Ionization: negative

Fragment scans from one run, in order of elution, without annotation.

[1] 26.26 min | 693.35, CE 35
Product m/z | norm. int. [%]
----- | -----
529.23 | 100
530.24 | 34
571.24 | 23
572.25 | 7
531.24 | 6
407.23 | 5

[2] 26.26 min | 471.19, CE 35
Product m/z | norm. int. [%]
----- | -----
220.88 | 100
424.89 | 48
427.19 | 25
425.87 | 25
402.77 | 24
161.13 | 16
306.21 | 13
263.00 | 13
412.84 | 13
407.21 | 9

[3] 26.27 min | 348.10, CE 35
Product m/z | norm. int. [%]
----- | -----
206.94 | 100
304.00 | 98
290.82 | 37
304.95 | 8
278.82 | 7
187.05 | 4
208.07 | 4

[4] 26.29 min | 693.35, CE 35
Product m/z | norm. int. [%]
----- | -----
529.22 | 100
530.25 | 30
571.21 | 20
572.30 | 7
407.21 | 5

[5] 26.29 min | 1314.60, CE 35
Product m/z | norm. int. [%]
----- | -----
1268.50 | 100
1267.87 | 15

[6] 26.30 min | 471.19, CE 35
Product m/z | norm. int. [%]
----- | -----
424.79 | 100
220.81 | 89
425.77 | 51
402.73 | 29
306.01 | 22
426.99 | 18
403.88 | 12
335.94 | 12
379.81 | 12
453.19 | 11

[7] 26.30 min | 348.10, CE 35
Product m/z | norm. int. [%]
----- | -----
304.01 | 100
206.96 | 99
290.83 | 48
305.00 | 8
278.81 | 8
187.04 | 7
208.03 | 4

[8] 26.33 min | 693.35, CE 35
Product m/z | norm. int. [%]
----- | -----
529.23 | 100
530.23 | 31
571.29 | 21
572.30 | 9
407.28 | 4

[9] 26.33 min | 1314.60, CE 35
Product m/z | norm. int. [%]
----- | -----
1268.32 | 100

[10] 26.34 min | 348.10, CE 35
Product m/z | norm. int. [%]
----- | -----
206.92 | 100
303.96 | 97
290.89 | 36
304.97 | 8
278.84 | 8
208.06 | 6
187.01 | 5

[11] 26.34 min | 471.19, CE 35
Product m/z | norm. int. [%]
----- | -----
424.64 | 100
426.03 | 44
306.03 | 43
220.90 | 39
383.18 | 32
402.84 | 30
380.07 | 20
412.86 | 18
403.75 | 16
426.98 | 15

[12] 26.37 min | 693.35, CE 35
Product m/z | norm. int. [%]
----- | -----
529.30 | 100
530.29 | 30
571.30 | 22
572.31 | 8
407.26 | 5

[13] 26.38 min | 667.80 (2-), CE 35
Product m/z | norm. int. [%]
----- | -----
644.80 | 100
621.90 | 33
644.04 | 14

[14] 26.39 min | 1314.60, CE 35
Product m/z | norm. int. [%]
----- | -----
1268.27 | 100

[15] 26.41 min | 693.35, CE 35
Product m/z | norm. int. [%]
----- | -----
529.29 | 100
530.25 | 31
571.29 | 22
572.22 | 7
407.24 | 5
531.33 | 4

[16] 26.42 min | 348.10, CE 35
Product m/z | norm. int. [%]
----- | -----
206.97 | 100
303.97 | 96
290.87 | 37
304.96 | 7
278.86 | 5

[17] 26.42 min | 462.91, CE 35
Product m/z | norm. int. [%]
----- | -----
404.84 | 100
405.92 | 17
403.96 | 15
415.75 | 6
428.32 | 6
394.91 | 5
218.88 | 5
161.00 | 5

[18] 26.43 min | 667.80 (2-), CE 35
Product m/z | norm. int. [%]
----- | -----
644.67 | 100
621.91 | 34
643.92 | 10
620.11 | 4

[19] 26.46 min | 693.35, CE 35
Product m/z | norm. int. [%]
----- | -----
529.21 | 100
530.27 | 26
571.26 | 21
572.37 | 7
599.29 | 6
407.22 | 4

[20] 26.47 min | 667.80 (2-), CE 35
Product m/z | norm. int. [%]
----- | -----
644.50 | 100
621.57 | 29
645.11 | 24
622.26 | 12

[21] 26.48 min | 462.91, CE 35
Product m/z | norm. int. [%]
----- | -----
404.81 | 100
405.91 | 14
403.74 | 9
428.25 | 7
220.97 | 7
218.95 | 6
394.89 | 5

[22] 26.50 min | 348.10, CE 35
Product m/z | norm. int. [%]
----- | -----
304.01 | 100
206.98 | 95
290.90 | 38
305.12 | 8
278.82 | 8
208.07 | 5

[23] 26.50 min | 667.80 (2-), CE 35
Product m/z | norm. int. [%]
----- | -----
644.64 | 100
621.69 | 22
622.36 | 8

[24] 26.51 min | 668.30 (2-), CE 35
Product m/z | norm. int. [%]
----- | -----
644.48 | 100
645.15 | 53
621.67 | 28
622.38 | 17
1244.44 | 4

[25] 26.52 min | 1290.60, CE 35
Product m/z | norm. int. [%]
----- | -----
1269.61 | 100
1270.40 | 92
1268.35 | 92
1252.05 | 84
1271.48 | 83
1158.66 | 75
1244.28 | 75
1250.38 | 68
909.98 | 61
1094.57 | 56

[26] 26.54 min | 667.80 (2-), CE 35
Product m/z | norm. int. [%]
----- | -----
644.66 | 100
621.84 | 25

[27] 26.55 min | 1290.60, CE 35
Product m/z | norm. int. [%]
----- | -----
1268.44 | 100
1269.36 | 58
1270.18 | 32
1126.46 | 28
1226.84 | 22
1158.52 | 18
737.78 | 18
1127.62 | 16
909.81 | 16
991.54 | 16

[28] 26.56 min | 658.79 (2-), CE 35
Product m/z | norm. int. [%]
----- | -----
599.35 | 100
635.66 | 35
1226.34 | 8
1227.31 | 5
589.89 | 5

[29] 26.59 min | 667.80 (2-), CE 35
Product m/z | norm. int. [%]
----- | -----
644.64 | 100
621.82 | 30

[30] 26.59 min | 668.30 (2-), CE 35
Product m/z | norm. int. [%]
----- | -----
644.69 | 100
621.60 | 14
622.29 | 12

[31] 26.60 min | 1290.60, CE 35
Product m/z | norm. int. [%]
----- | -----
1268.51 | 100
1271.39 | 45
1269.44 | 44
1127.27 | 27
690.53 | 23
1270.48 | 22
1140.13 | 19
997.02 | 17
1250.55 | 17
1251.50 | 16

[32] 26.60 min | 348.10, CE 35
Product m/z | norm. int. [%]
----- | -----
303.95 | 100
206.98 | 94
290.95 | 38
278.91 | 7
305.09 | 7
208.10 | 4

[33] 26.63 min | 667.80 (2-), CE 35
Product m/z | norm. int. [%]
----- | -----
644.68 | 100
621.85 | 29

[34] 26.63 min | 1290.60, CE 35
Product m/z | norm. int. [%]
----- | -----
1268.16 | 100
1269.51 | 73
1065.43 | 56
1178.59 | 43
1273.37 | 41
1081.50 | 40
1242.62 | 35
1220.07 | 34
1047.23 | 34
903.93 | 28

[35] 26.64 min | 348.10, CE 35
Product m/z | norm. int. [%]
----- | -----
303.98 | 100
206.93 | 98
290.92 | 41
305.02 | 8
278.83 | 8
207.99 | 4

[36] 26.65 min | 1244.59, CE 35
Product m/z | norm. int. [%]
----- | -----
1226.42 | 100
1227.38 | 42
1094.42 | 30
1112.39 | 26
1064.33 | 14
1095.50 | 14
1113.41 | 12
1082.37 | 11
1065.48 | 7
1083.33 | 4

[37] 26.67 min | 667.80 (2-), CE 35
Product m/z | norm. int. [%]
----- | -----
644.62 | 100
621.82 | 30

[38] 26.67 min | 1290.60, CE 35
Product m/z | norm. int. [%]
----- | -----
1268.78 | 100
1269.42 | 89
1270.23 | 74
1242.47 | 56
733.73 | 52
1159.32 | 42
1241.69 | 40
909.94 | 40
675.90 | 32
1046.95 | 27

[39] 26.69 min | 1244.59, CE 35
Product m/z | norm. int. [%]
----- | -----
1226.39 | 100
1227.48 | 31
1094.38 | 27
1112.36 | 25
1064.37 | 11
1113.53 | 10
1095.43 | 10
1082.37 | 8
1225.77 | 7
1065.47 | 5

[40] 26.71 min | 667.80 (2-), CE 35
Product m/z | norm. int. [%]
----- | -----
644.63 | 100
621.65 | 18
622.37 | 7

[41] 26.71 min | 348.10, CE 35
Product m/z | norm. int. [%]
----- | -----
206.98 | 100
304.00 | 94
290.89 | 40
305.04 | 7
278.88 | 7

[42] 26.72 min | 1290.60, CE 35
Product m/z | norm. int. [%]
----- | -----
1268.37 | 100
733.20 | 91
1273.71 | 80
734.30 | 73
1269.52 | 64
1242.11 | 43
1243.34 | 35
1270.47 | 34
952.96 | 30
1244.23 | 30

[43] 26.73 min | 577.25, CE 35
Product m/z | norm. int. [%]
----- | -----
340.79 | 100
530.65 | 31
178.99 | 19
529.98 | 9
531.91 | 7
250.64 | 6
508.82 | 6
341.94 | 6
323.00 | 5

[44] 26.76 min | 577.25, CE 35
Product m/z | norm. int. [%]
----- | -----
340.76 | 100
178.89 | 19
530.73 | 19
322.91 | 7
530.05 | 7
250.63 | 6
531.91 | 5
220.88 | 4

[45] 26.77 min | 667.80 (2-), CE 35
Product m/z | norm. int. [%]
----- | -----
644.60 | 100
621.58 | 17
622.19 | 10

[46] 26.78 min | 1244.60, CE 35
Product m/z | norm. int. [%]
----- | -----
1226.29 | 100
1227.34 | 36
1094.30 | 36
1112.30 | 26
1082.38 | 15
1064.42 | 12
1095.50 | 11
1113.43 | 8
1065.43 | 8
1083.28 | 5

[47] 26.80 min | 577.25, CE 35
Product m/z | norm. int. [%]
----- | -----
340.84 | 100
530.78 | 24
178.99 | 20
322.89 | 7
221.01 | 7
250.59 | 7
529.89 | 6
342.03 | 6
531.81 | 5

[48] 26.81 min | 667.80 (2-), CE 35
Product m/z | norm. int. [%]
----- | -----
644.46 | 100
645.08 | 48
621.59 | 33
622.28 | 12
620.15 | 10
1244.28 | 4

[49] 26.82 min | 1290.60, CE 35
Product m/z | norm. int. [%]
----- | -----
733.29 | 100
1090.54 | 78
1268.87 | 65
635.24 | 38
752.46 | 38
1197.17 | 36
1242.66 | 32
1243.66 | 32
1270.04 | 32
1246.36 | 31

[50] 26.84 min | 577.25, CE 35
Product m/z | norm. int. [%]
----- | -----
340.84 | 100
530.60 | 21
178.95 | 18
323.02 | 8
531.81 | 6
220.99 | 6
341.98 | 5
250.63 | 5

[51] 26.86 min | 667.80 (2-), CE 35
Product m/z | norm. int. [%]
----- | -----
644.71 | 100
621.64 | 31
644.06 | 12
620.00 | 7
622.34 | 6

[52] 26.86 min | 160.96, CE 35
Product m/z | norm. int. [%]
----- | -----
161.00 | 100
124.93 | 62
116.90 | 9
113.04 | 9
131.07 | 8
133.03 | 6
84.87 | 5
115.84 | 5
102.95 | 5
88.93 | 4

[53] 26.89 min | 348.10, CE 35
Product m/z | norm. int. [%]
----- | -----
206.98 | 100
304.06 | 97
290.86 | 42
278.86 | 7
305.20 | 6
208.09 | 4

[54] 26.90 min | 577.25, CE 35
Product m/z | norm. int. [%]
----- | -----
340.85 | 100
178.94 | 18
530.66 | 13
322.98 | 10
531.28 | 9
532.06 | 8
221.01 | 7
529.74 | 6
509.04 | 4

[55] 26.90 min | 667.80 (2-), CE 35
Product m/z | norm. int. [%]
----- | -----
644.49 | 100
622.04 | 27
645.12 | 23
621.41 | 7
619.87 | 6

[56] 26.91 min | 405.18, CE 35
Product m/z | norm. int. [%]
----- | -----
243.03 | 100
244.12 | 11
264.93 | 5

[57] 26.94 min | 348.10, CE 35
Product m/z | norm. int. [%]
----- | -----
303.99 | 100
206.93 | 99
290.83 | 35
278.90 | 7
305.00 | 6

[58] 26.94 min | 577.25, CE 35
Product m/z | norm. int. [%]
----- | -----
340.81 | 100
530.74 | 20
178.97 | 17
531.93 | 11
221.16 | 8
341.88 | 6
323.08 | 6
250.74 | 5
533.17 | 5

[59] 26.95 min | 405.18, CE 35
Product m/z | norm. int. [%]
----- | -----
243.08 | 100
244.10 | 11
303.99 | 4

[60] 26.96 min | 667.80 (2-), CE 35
Product m/z | norm. int. [%]
----- | -----
644.61 | 100
621.90 | 22
620.90 | 5
619.87 | 4

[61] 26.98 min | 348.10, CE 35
Product m/z | norm. int. [%]
----- | -----
303.98 | 100
206.96 | 94
290.83 | 42
278.96 | 7
304.99 | 5
208.11 | 4

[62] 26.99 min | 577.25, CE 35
Product m/z | norm. int. [%]
----- | -----
340.81 | 100
178.91 | 18
530.89 | 16
531.72 | 8
250.63 | 6
221.05 | 6
529.96 | 5
323.02 | 5
305.94 | 4

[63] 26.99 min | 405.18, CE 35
Product m/z | norm. int. [%]
----- | -----
243.02 | 100
244.10 | 12
265.02 | 6
304.05 | 4

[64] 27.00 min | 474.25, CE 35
Product m/z | norm. int. [%]
----- | -----
427.97 | 100
429.03 | 25
265.06 | 16
405.03 | 11
266.07 | 8
405.98 | 6

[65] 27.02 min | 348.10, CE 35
Product m/z | norm. int. [%]
----- | -----
304.05 | 100
206.97 | 95
290.94 | 40
305.22 | 11
208.02 | 7
278.88 | 6

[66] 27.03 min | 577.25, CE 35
Product m/z | norm. int. [%]
----- | -----
340.86 | 100
179.00 | 25
530.66 | 25
531.72 | 16
323.01 | 10
341.95 | 9
529.57 | 7
508.79 | 6
305.90 | 5
221.02 | 5

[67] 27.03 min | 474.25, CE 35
Product m/z | norm. int. [%]
----- | -----
427.99 | 100
429.04 | 25
266.20 | 9
265.02 | 8
405.01 | 6

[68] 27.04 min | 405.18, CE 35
Product m/z | norm. int. [%]
----- | -----
243.08 | 100
244.10 | 13
304.07 | 7
264.96 | 5
207.01 | 5

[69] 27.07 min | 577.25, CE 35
Product m/z | norm. int. [%]
----- | -----
340.90 | 100
531.97 | 28
530.82 | 27
508.74 | 21
178.85 | 20
306.11 | 15
533.08 | 11
529.96 | 9
342.00 | 8
558.95 | 7

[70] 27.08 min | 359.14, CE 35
Product m/z | norm. int. [%]
----- | -----
196.93 | 100
153.01 | 14
197.89 | 7
290.91 | 6

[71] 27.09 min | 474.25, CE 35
Product m/z | norm. int. [%]
----- | -----
428.02 | 100
429.04 | 25
266.20 | 6
405.93 | 5
264.95 | 5
404.95 | 4

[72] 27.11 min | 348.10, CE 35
Product m/z | norm. int. [%]
----- | -----
304.04 | 100
207.00 | 100
290.87 | 39
278.97 | 7
305.14 | 5
208.08 | 4

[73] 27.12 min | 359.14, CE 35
Product m/z | norm. int. [%]
----- | -----
197.01 | 100
153.02 | 12
198.07 | 6
290.93 | 6

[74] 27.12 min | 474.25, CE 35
Product m/z | norm. int. [%]
----- | -----
428.08 | 100
429.06 | 24
266.20 | 5
406.01 | 5

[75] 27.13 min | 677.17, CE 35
Product m/z | norm. int. [%]
----- | -----
514.91 | 100
516.00 | 22
353.04 | 7
631.15 | 7

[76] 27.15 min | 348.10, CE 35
Product m/z | norm. int. [%]
----- | -----
303.99 | 100
206.98 | 94
290.93 | 44
278.81 | 8
304.94 | 6

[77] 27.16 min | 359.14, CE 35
Product m/z | norm. int. [%]
----- | -----
196.95 | 100
152.97 | 11
198.07 | 6

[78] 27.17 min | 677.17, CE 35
Product m/z | norm. int. [%]
----- | -----
514.92 | 100
516.07 | 32
353.02 | 6
609.01 | 5
630.65 | 5
629.75 | 4

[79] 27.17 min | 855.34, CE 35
Product m/z | norm. int. [%]
----- | -----
698.09 | 100
837.14 | 8
699.09 | 4
692.83 | 4

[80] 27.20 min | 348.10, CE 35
Product m/z | norm. int. [%]
----- | -----
304.00 | 100
206.95 | 95
290.83 | 36
278.91 | 7
305.08 | 7

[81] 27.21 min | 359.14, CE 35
Product m/z | norm. int. [%]
----- | -----
196.97 | 100
153.11 | 12
198.09 | 6

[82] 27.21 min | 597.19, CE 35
Product m/z | norm. int. [%]
----- | -----
477.02 | 100
357.07 | 56
387.14 | 50
460.83 | 16
579.05 | 15
478.13 | 15
550.74 | 13
358.01 | 13
528.75 | 13
549.69 | 13

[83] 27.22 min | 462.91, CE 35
Product m/z | norm. int. [%]
----- | -----
404.92 | 100
405.77 | 16
404.10 | 14
218.93 | 9
306.04 | 6
220.94 | 5
403.27 | 4
394.88 | 4

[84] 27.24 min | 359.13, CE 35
Product m/z | norm. int. [%]
----- | -----
196.93 | 100
153.07 | 13
197.98 | 5

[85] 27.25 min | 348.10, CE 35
Product m/z | norm. int. [%]
----- | -----
304.10 | 100
207.01 | 88
290.84 | 38
305.04 | 9
278.84 | 7
208.13 | 7

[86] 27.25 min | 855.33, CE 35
Product m/z | norm. int. [%]
----- | -----
698.11 | 100
837.01 | 7

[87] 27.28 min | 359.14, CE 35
Product m/z | norm. int. [%]
----- | -----
196.95 | 100
153.09 | 13
197.97 | 6
290.96 | 4

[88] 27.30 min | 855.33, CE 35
Product m/z | norm. int. [%]
----- | -----
698.07 | 100
699.09 | 5
807.86 | 5

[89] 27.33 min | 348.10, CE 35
Product m/z | norm. int. [%]
----- | -----
304.02 | 100
207.09 | 94
290.91 | 37
278.88 | 8
305.02 | 7

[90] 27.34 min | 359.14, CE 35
Product m/z | norm. int. [%]
----- | -----
196.93 | 100
153.07 | 16
198.03 | 10
290.83 | 7
289.86 | 5

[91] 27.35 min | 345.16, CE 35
Product m/z | norm. int. [%]
----- | -----
276.83 | 100
161.05 | 28
113.01 | 16
119.07 | 14
277.83 | 12
121.05 | 10
302.00 | 10
327.05 | 10
301.00 | 9
101.00 | 8

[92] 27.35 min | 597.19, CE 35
Product m/z | norm. int. [%]
----- | -----
476.97 | 100
357.09 | 71
387.08 | 46
579.02 | 24
417.15 | 23
459.05 | 20
478.04 | 19
460.65 | 17
358.19 | 15
489.11 | 11

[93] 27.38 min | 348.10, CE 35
Product m/z | norm. int. [%]
----- | -----
304.02 | 100
207.02 | 95
290.82 | 42
278.80 | 6
305.15 | 6

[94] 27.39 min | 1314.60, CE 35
Product m/z | norm. int. [%]
----- | -----
1268.41 | 100

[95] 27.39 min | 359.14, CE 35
Product m/z | norm. int. [%]
----- | -----
196.99 | 100
290.83 | 15
198.15 | 10
153.01 | 8
314.03 | 6
289.94 | 5
341.08 | 5
314.84 | 4

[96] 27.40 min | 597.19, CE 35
Product m/z | norm. int. [%]
----- | -----
476.98 | 100
357.07 | 57
386.97 | 49
478.09 | 24
579.12 | 15
417.01 | 15
459.04 | 14
528.82 | 13
489.20 | 12
358.03 | 11

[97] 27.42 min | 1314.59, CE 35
Product m/z | norm. int. [%]
----- | -----
1268.32 | 100

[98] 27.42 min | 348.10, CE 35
Product m/z | norm. int. [%]
----- | -----
304.05 | 100
206.99 | 97
290.84 | 36
305.14 | 10
278.86 | 7
208.08 | 6

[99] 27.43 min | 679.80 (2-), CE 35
Product m/z | norm. int. [%]
----- | -----
656.64 | 100
1268.31 | 33
1269.37 | 16
516.04 | 16
1313.93 | 8
1315.02 | 6
632.60 | 5
633.95 | 4
658.58 | 4

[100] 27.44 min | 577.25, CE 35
Product m/z | norm. int. [%]
----- | -----
340.81 | 100
530.81 | 25
178.92 | 19
250.68 | 9
322.89 | 6
221.05 | 6
508.72 | 6
306.04 | 6
531.84 | 5

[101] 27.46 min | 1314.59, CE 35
Product m/z | norm. int. [%]
----- | -----
1268.37 | 100

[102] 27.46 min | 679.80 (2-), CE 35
Product m/z | norm. int. [%]
----- | -----
656.68 | 100
1268.29 | 32
1269.30 | 14
516.12 | 9
1314.05 | 9
658.12 | 6
515.08 | 4

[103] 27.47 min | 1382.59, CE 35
Product m/z | norm. int. [%]
----- | -----
1336.18 | 100
1268.35 | 6
1290.24 | 5

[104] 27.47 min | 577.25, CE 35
Product m/z | norm. int. [%]
----- | -----
340.84 | 100
178.95 | 18
530.86 | 16
323.04 | 11
221.01 | 6
531.89 | 4
342.01 | 4

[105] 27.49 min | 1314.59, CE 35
Product m/z | norm. int. [%]
----- | -----
1268.29 | 100

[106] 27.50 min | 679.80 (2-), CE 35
Product m/z | norm. int. [%]
----- | -----
656.69 | 100
1268.30 | 27
1269.31 | 17
516.02 | 11
1314.05 | 10
1314.97 | 4
515.00 | 4

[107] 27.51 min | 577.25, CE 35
Product m/z | norm. int. [%]
----- | -----
340.83 | 100
178.96 | 18
530.81 | 17
323.03 | 9
220.99 | 6
531.80 | 5
341.95 | 5

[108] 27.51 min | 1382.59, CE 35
Product m/z | norm. int. [%]
----- | -----
1336.13 | 100
1268.50 | 5

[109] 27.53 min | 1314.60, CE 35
Product m/z | norm. int. [%]
----- | -----
1268.30 | 100

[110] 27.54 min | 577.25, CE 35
Product m/z | norm. int. [%]
----- | -----
340.82 | 100
530.89 | 19
178.99 | 18
322.90 | 6
221.11 | 5
250.87 | 4
341.97 | 4

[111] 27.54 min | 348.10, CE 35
Product m/z | norm. int. [%]
----- | -----
304.01 | 100
206.98 | 94
290.90 | 37
305.08 | 7
278.93 | 6
208.03 | 5

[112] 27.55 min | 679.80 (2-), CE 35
Product m/z | norm. int. [%]
----- | -----
656.61 | 100
1268.34 | 27
516.01 | 27
1269.30 | 23
1313.95 | 11
610.79 | 8
609.98 | 6
516.95 | 6
1315.09 | 6
633.73 | 6

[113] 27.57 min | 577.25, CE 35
Product m/z | norm. int. [%]
----- | -----
340.82 | 100
178.89 | 22
530.96 | 20
221.03 | 7
250.62 | 7
322.99 | 6
341.85 | 4

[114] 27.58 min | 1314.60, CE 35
Product m/z | norm. int. [%]
----- | -----
1268.32 | 100

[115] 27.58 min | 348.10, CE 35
Product m/z | norm. int. [%]
----- | -----
303.95 | 100
206.97 | 99
290.83 | 38
278.79 | 8
305.15 | 6
280.91 | 4
208.06 | 4

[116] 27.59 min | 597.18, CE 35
Product m/z | norm. int. [%]
----- | -----
476.97 | 100
357.08 | 63
387.06 | 53
578.95 | 21
478.07 | 18
417.06 | 16
459.08 | 13
358.21 | 12
489.21 | 11
388.01 | 11

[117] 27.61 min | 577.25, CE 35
Product m/z | norm. int. [%]
----- | -----
340.84 | 100
178.93 | 22
530.79 | 19
322.99 | 6
220.94 | 5
532.01 | 5
250.85 | 5
354.66 | 4

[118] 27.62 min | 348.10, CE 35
Product m/z | norm. int. [%]
----- | -----
303.97 | 100
206.96 | 99
290.85 | 41
278.83 | 8
305.06 | 8
208.09 | 4
